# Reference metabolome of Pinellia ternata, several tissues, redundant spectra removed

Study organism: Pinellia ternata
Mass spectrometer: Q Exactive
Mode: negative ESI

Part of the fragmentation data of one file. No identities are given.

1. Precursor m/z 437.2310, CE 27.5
**strong, >25%** 91.0138 / 122.0966 / 185.2151 / 191.1964 / 309.2086 / 384.3645 / 396.9776 / 437.2296

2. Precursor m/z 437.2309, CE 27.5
**strong, >25%** 51.9291 / 173.2092 / 261.0844 / 327.2182 / 400.6627 / 437.2322

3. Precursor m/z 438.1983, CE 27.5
**strong, >25%** 61.9883

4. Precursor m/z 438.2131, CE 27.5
**strong, >25%** 61.9883

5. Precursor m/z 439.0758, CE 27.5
**strong, >25%** 96.9601 / 96.9694
**medium, 5-25%** 78.9590

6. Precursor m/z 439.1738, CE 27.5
**strong, >25%** 96.9601 / 161.0245
**medium, 5-25%** 133.0295 / 179.0351 / 277.0038 / 341.0875 / 439.1756
**weak, <5%** 59.0138 / 135.0452 / 191.0021

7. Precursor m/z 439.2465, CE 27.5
**strong, >25%** 88.9881 / 233.1157 / 349.1974
**medium, 5-25%** 89.0242 / 109.1202 / 165.1281 / 290.1804 / 439.2500

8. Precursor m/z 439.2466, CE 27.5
**strong, >25%** 61.9882 / 69.3291 / 69.3330 / 107.3972 / 189.5762 / 192.9585 / 262.1712

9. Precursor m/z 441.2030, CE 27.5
**strong, >25%** 441.2026
**medium, 5-25%** 254.1546
**weak, <5%** 101.0610 / 196.1123 / 278.1174 / 280.1687 / 294.1503 / 333.1743 / 348.1958 / 384.1296

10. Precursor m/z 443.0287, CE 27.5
**strong, >25%** 116.9286
**medium, 5-25%** 99.9258 / 117.0194 / 145.0294
**weak, <5%** 59.0138 / 71.0138 / 99.0088 / 128.0355 / 135.0452 / 353.0676

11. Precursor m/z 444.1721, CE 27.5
**strong, >25%** 61.9883

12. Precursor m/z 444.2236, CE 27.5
**strong, >25%** 61.9883 / 152.9959
**medium, 5-25%** 78.9591
**weak, <5%** 59.0137

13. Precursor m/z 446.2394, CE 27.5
**strong, >25%** 61.9883
**medium, 5-25%** 78.9590 / 149.0009
**weak, <5%** 152.9963

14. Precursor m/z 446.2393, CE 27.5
**strong, >25%** 61.9883

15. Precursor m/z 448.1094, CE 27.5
**strong, >25%** 61.9883

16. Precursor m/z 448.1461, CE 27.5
**strong, >25%** 61.9883
**medium, 5-25%** 59.0138

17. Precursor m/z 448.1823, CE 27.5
**strong, >25%** 61.9883
**weak, <5%** 59.0138

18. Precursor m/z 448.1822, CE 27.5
**strong, >25%** 61.9883
**medium, 5-25%** 125.0244 / 259.0610 / 269.0456
**weak, <5%** 287.0562

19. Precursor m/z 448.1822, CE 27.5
**strong, >25%** 61.9883
**medium, 5-25%** 125.0244 / 259.0607 / 269.0452 / 287.0558

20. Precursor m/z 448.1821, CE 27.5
**strong, >25%** 61.9883
**medium, 5-25%** 285.0379 / 286.0435
**weak, <5%** 59.0138 / 135.0453 / 151.0036 / 284.0324 / 287.0561 / 287.1500

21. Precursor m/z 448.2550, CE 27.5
**strong, >25%** 61.9883 / 78.9591 / 152.9959
**weak, <5%** 96.9694 / 153.9993

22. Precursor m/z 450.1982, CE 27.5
**strong, >25%** 61.9883
**weak, <5%** 59.0138

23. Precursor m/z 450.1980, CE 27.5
**strong, >25%** 61.9883

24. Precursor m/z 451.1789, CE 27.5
**strong, >25%** 99.9258 / 100.9336 / 115.9207 / 116.9286 / 172.9546
**medium, 5-25%** 71.0138 / 84.9387 / 154.9444 / 451.1804
**weak, <5%** 255.2332

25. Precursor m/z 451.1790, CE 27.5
**strong, >25%** 100.9336 / 115.9208
**medium, 5-25%** 99.9259 / 116.9286 / 172.9547 / 255.2327
**weak, <5%** 101.9337 / 116.9209 / 451.1790

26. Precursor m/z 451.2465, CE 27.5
**strong, >25%** 59.0138 / 61.9883 / 125.8733 / 130.0044 / 161.8017 / 187.8537 / 275.0145 / 326.9922 / 329.1167 / 415.0970

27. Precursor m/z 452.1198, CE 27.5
**strong, >25%** 61.9883

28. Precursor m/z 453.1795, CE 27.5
**strong, >25%** 120.9965
**medium, 5-25%** 59.0137 / 61.9883
**weak, <5%** 71.0138 / 99.0452

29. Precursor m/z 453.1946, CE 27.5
**strong, >25%** 99.9258 / 100.9336 / 115.9207 / 116.9286 / 172.9546
**medium, 5-25%** 71.0138 / 154.9441 / 453.1953
**weak, <5%** 84.9386 / 279.2314

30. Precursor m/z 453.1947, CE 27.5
**strong, >25%** 100.9336 / 115.9208
**medium, 5-25%** 99.9258 / 116.9287 / 172.9548 / 453.1943
**weak, <5%** 116.9208 / 435.1840

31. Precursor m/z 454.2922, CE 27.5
**strong, >25%** 61.9883

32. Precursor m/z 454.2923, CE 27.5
**strong, >25%** 61.9883

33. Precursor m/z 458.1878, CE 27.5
**strong, >25%** 61.9883
**weak, <5%** 59.0138

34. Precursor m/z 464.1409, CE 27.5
**strong, >25%** 61.9883
**weak, <5%** 167.0349

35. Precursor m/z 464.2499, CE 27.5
**strong, >25%** 61.9883

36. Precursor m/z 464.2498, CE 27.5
**strong, >25%** 61.9883
**weak, <5%** 78.9591

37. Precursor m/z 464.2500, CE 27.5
**strong, >25%** 61.9883

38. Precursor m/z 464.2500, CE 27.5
**strong, >25%** 61.9883

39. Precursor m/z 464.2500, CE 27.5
**strong, >25%** 61.9883

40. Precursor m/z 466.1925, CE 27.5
**strong, >25%** 61.9883
**weak, <5%** 59.0138

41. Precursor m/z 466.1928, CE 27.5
**strong, >25%** 61.9883
**weak, <5%** 59.0138

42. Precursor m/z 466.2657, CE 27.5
**strong, >25%** 61.9883
**weak, <5%** 95.0248 / 150.1829 / 435.0121

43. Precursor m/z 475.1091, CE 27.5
**strong, >25%** 88.9880
**medium, 5-25%** 59.0137 / 60.9930 / 61.9884 / 283.0617 / 311.0565
**weak, <5%** 71.0136 / 89.0246 / 105.0191 / 341.0668

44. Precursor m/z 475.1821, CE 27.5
**strong, >25%** 88.9881
**medium, 5-25%** 60.9931 / 89.0245
**weak, <5%** 59.0137

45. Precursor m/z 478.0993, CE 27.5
**strong, >25%** 61.9883

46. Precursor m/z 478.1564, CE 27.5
**strong, >25%** 61.9883
**medium, 5-25%** 125.0245 / 289.0720 / 317.0649
**weak, <5%** 152.0116

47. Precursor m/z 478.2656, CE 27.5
**strong, >25%** 61.9883

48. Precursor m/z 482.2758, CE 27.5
**strong, >25%** 78.9590 / 152.9957 / 245.0428 / 246.0458 / 253.2168 / 254.2208 / 277.2174
**medium, 5-25%** 69.9695 / 153.9990 / 171.0064

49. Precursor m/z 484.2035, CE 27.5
**strong, >25%** 61.9883

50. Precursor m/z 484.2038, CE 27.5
**strong, >25%** 61.9883

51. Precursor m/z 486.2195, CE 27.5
**strong, >25%** 61.9883

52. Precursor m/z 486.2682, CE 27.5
**strong, >25%** 88.0404 / 337.2172
**medium, 5-25%** 338.2209 / 486.2683
**weak, <5%** 163.1130 / 187.1130 / 309.2224

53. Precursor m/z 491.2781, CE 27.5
**strong, >25%** 54.0247 / 61.9881 / 78.9592 / 98.8803 / 249.2785 / 265.2170 / 266.2195 / 323.0097

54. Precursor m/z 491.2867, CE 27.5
**strong, >25%** 211.1346 / 229.1448 / 491.2874
**medium, 5-25%** 63.0315 / 81.9169 / 95.9796 / 102.0834 / 168.0230 / 307.2866 / 329.2377

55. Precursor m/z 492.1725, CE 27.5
**strong, >25%** 61.9883
**medium, 5-25%** 59.0138 / 267.1239
**weak, <5%** 346.2399

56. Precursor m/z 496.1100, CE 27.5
**strong, >25%** 61.9883

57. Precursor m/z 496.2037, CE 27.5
**strong, >25%** 61.9883

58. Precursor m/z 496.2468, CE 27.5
**strong, >25%** 134.0374 / 135.0453 / 149.0608 / 346.1769 / 496.2452
**medium, 5-25%** 148.0528 / 204.0667 / 304.1668 / 330.1449 / 331.1541

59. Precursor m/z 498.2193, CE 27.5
**strong, >25%** 61.9883

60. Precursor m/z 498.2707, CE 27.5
**strong, >25%** 61.9883 / 156.1552 / 210.1195 / 293.2128 / 310.3118

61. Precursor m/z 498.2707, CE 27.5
**strong, >25%** 293.2121
**weak, <5%** 59.0138 / 71.0136 / 113.0244 / 195.1389 / 223.1337 / 275.2005 / 294.2156 / 317.2122

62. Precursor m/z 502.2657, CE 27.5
**strong, >25%** 61.9883

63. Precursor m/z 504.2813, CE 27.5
**strong, >25%** 61.9883

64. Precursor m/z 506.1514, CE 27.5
**strong, >25%** 61.9883

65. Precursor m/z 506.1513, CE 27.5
**strong, >25%** 61.9883
**weak, <5%** 69.0848

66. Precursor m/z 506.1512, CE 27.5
**strong, >25%** 61.9883

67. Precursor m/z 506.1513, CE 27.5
**strong, >25%** 61.9883

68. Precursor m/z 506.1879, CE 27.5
**strong, >25%** 61.9883

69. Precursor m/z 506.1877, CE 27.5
**strong, >25%** 61.9883

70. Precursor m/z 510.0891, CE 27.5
**strong, >25%** 285.0403 / 447.0930
**medium, 5-25%** 61.9883
**weak, <5%** 59.0138 / 133.0296 / 151.0038 / 284.0320 / 286.0444 / 348.2541 / 448.0974

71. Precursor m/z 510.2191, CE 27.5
**strong, >25%** 61.9883

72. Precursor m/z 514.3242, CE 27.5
**strong, >25%** 61.9883

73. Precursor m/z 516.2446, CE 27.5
**strong, >25%** 61.9883

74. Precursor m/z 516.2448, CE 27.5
**strong, >25%** 61.9883

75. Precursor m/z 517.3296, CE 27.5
**strong, >25%** 55.9299 / 129.0190 / 481.3522 / 481.9622 / 482.1655 / 498.4034 / 517.3321

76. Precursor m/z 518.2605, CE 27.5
**strong, >25%** 61.9883

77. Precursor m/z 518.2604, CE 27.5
**strong, >25%** 61.9883

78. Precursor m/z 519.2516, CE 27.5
**strong, >25%** 55.9804 / 61.9881 / 78.9590 / 152.9955 / 192.7835 / 224.0376 / 255.7374 / 323.4005 / 455.0646
**medium, 5-25%** 70.9452

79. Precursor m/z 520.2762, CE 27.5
**strong, >25%** 61.9883

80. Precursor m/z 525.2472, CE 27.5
**strong, >25%** 229.1443 / 327.2175
**medium, 5-25%** 289.1811 / 309.2073 / 525.2470
**weak, <5%** 61.9882 / 183.1387 / 199.1339 / 211.1336 / 230.1482

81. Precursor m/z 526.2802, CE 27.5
**strong, >25%** 61.9883 / 66.9710 / 78.9589 / 82.9837 / 84.1092 / 144.8223 / 391.9203 / 439.6807 / 448.0966

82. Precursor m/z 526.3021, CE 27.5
**strong, >25%** 69.1456 / 85.0043 / 277.2177
**medium, 5-25%** 77.6239 / 83.2247 / 98.2180 / 140.6891 / 157.0470 / 213.4535

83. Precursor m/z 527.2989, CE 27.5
**strong, >25%** 70.9553 / 78.9590 / 90.0903 / 140.8654 / 270.0443 / 336.1713 / 379.8431 / 418.4392 / 435.1934 / 472.4970

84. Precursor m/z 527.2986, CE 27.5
**strong, >25%** 76.9129 / 78.9589 / 154.9629 / 188.2379 / 525.1815

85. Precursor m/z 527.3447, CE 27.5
**strong, >25%** 75.0087
**weak, <5%** 72.9929

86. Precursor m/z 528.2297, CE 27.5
**strong, >25%** 61.9883

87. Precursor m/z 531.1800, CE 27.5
**strong, >25%** 253.0507
**medium, 5-25%** 70.9107 / 70.9139 / 172.1940 / 209.0607 / 225.0545 / 227.0733 / 236.0713
**weak, <5%** 59.9630

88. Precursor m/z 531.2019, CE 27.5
**strong, >25%** 96.9601
**medium, 5-25%** 78.9590 / 152.9959 / 433.2354
**weak, <5%** 79.9574 / 194.9003

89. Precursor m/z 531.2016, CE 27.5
**strong, >25%** 96.9601
**medium, 5-25%** 78.9590 / 152.9958 / 433.2358
**weak, <5%** 79.9573 / 194.9001

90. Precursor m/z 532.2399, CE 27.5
**strong, >25%** 61.9883

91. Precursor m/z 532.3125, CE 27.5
**strong, >25%** 196.8950 / 253.2172
**medium, 5-25%** 61.9883 / 78.9590 / 152.9959 / 197.8951 / 253.0926
**weak, <5%** 59.0138 / 101.0240 / 431.2218

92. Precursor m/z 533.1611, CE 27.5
**strong, >25%** 78.9590 / 196.8949
**medium, 5-25%** 178.8844 / 180.9003 / 533.1615
**weak, <5%** 96.9602 / 98.9560 / 152.9959 / 179.8926 / 197.8945

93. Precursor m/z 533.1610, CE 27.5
**strong, >25%** 78.9590 / 196.8947
**medium, 5-25%** 98.9559 / 178.8842 / 180.8999 / 533.1620
**weak, <5%** 96.9601 / 152.9956 / 179.8926

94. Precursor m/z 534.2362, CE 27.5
**strong, >25%** 279.2327 / 476.2778
**medium, 5-25%** 78.9589 / 534.2361
**weak, <5%** 61.9883 / 140.0121 / 214.0487 / 280.2354 / 337.1910 / 366.2722

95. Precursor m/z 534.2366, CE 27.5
**strong, >25%** 279.2328 / 476.2780
**medium, 5-25%** 78.9590 / 140.0117 / 196.0378 / 534.2349
**weak, <5%** 61.9882 / 152.9957 / 253.9843 / 280.2367

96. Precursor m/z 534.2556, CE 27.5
**strong, >25%** 61.9883

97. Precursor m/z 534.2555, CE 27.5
**strong, >25%** 61.9883

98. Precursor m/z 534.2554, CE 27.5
**strong, >25%** 61.9883

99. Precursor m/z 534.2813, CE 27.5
**strong, >25%** 255.2329 / 452.2783
**medium, 5-25%** 78.9591 / 140.0120 / 196.0379
**weak, <5%** 256.2359 / 453.2820

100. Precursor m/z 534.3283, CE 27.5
**strong, >25%** 255.2329
**medium, 5-25%** 61.9884 / 78.9590 / 152.9957 / 196.8949 / 197.8948 / 253.0929
**weak, <5%** 59.0139 / 89.0245 / 433.2350

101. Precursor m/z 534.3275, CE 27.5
**strong, >25%** 61.9883 / 78.9590 / 152.9959 / 196.8948 / 197.8950 / 255.2329
**medium, 5-25%** 178.8840 / 180.8990 / 253.0928 / 433.2337

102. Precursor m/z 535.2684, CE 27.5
**strong, >25%** 61.9883 / 152.9959 / 195.1389 / 253.2173 / 478.2924
**medium, 5-25%** 78.9591 / 177.1281 / 369.9723 / 451.8669 / 535.2761

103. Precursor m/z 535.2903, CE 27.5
**strong, >25%** 82.9541
**weak, <5%** 66.9592 / 83.0250

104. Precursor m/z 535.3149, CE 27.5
**strong, >25%** 253.2170 / 478.2936
**medium, 5-25%** 78.9591 / 152.9957 / 224.0693
**weak, <5%** 61.9883 / 78.9189 / 94.0668 / 202.9407 / 479.2967

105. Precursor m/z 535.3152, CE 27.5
**strong, >25%** 253.2172 / 478.2938
**medium, 5-25%** 78.9589 / 152.9956 / 224.0696
**weak, <5%** 61.9883 / 168.0435 / 254.2207 / 280.2359 / 479.2965

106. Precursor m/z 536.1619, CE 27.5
**strong, >25%** 61.9883
**weak, <5%** 150.0322 / 154.0624 / 165.0556 / 195.0666

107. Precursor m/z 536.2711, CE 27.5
**strong, >25%** 61.9883

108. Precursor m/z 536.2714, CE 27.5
**strong, >25%** 61.9883

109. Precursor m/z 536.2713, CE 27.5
**strong, >25%** 61.9883

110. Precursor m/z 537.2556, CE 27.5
**strong, >25%** 61.9883 / 255.2329 / 452.2782 / 537.2562
**medium, 5-25%** 78.9591 / 140.0122 / 196.0381 / 256.2354
**weak, <5%** 152.9961 / 214.0488

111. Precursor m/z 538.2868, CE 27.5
**strong, >25%** 61.9883

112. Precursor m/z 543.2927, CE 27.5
**strong, >25%** 59.0138 / 103.0149
**medium, 5-25%** 78.9589
**weak, <5%** 75.0087 / 152.9959

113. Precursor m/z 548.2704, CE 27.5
**strong, >25%** 61.9883

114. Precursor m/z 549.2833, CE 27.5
**strong, >25%** 277.2161 / 311.7417 / 315.2581 / 359.1447 / 444.7231

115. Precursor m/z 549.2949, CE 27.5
**strong, >25%** 96.9601
**weak, <5%** 78.9590 / 79.9573

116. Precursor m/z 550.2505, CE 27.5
**strong, >25%** 61.9883

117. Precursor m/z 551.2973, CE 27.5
**strong, >25%** 346.2385
**medium, 5-25%** 108.0218 / 328.2285 / 345.2308
**weak, <5%** 96.9601 / 98.9559 / 121.0297 / 326.2119 / 347.2425

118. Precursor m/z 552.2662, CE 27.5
**strong, >25%** 61.9883
